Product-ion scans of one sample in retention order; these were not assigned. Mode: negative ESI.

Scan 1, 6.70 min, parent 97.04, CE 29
         M/Z     Relative
       52.67           30
       96.74         1000

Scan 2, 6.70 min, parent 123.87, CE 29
         M/Z     Relative
       60.87           21
       61.79         1000
       79.02          116
       79.70          810
       91.92           32
       92.85           30
      103.91           30
      104.85          124
      105.84           30
      123.82          311

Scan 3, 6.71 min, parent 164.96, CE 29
         M/Z     Relative
       73.82          206
       74.75          133
       92.87          126
      100.91          156
      101.85          966
      102.84          243
      119.00           89
      119.93           88
      120.94          315
      131.65          128
      132.81          254
      133.74          150
      135.84          327
      136.82         1000
      146.96          218
      148.90          469
      150.03          131
      164.86          270

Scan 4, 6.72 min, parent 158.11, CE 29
         M/Z     Relative
       96.90            6
      113.00            9
      128.84            5
      138.90           14
      158.10         1000

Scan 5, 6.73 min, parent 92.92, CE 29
         M/Z     Relative
       91.79          193
       92.88         1000

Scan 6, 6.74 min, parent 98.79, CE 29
         M/Z     Relative
       54.77           44
       98.72         1000

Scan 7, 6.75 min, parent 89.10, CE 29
         M/Z     Relative
       87.88          105
       88.76         1000

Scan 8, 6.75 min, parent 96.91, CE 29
         M/Z     Relative
       52.78           29
       96.75         1000

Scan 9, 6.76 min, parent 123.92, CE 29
         M/Z     Relative
       60.83           43
       61.80         1000
       79.17          218
       79.78          700
       91.89           30
       92.86           28
      103.78           41
      104.69          110
      105.82           39
      123.84          313

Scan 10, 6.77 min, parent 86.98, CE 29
         M/Z     Relative
       85.99          164
       86.75         1000

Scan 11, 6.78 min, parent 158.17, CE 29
         M/Z     Relative
       96.94            5
      112.81           16
      113.85            5
      128.93            6
      139.00           13
      158.05         1000

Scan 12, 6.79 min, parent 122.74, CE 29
         M/Z     Relative
       58.76           41
       59.91           18
       77.83           60
       93.91           32
      102.89           22
      103.81          103
      104.87           37
      122.78         1000

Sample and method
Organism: Nicotiana tabacum
Sample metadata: method: LC-MS negative ion mode, Thermo LTQ; material: leaf; strain: White Burley
Study: M-CMV infected Nicotiana tabacum
Repository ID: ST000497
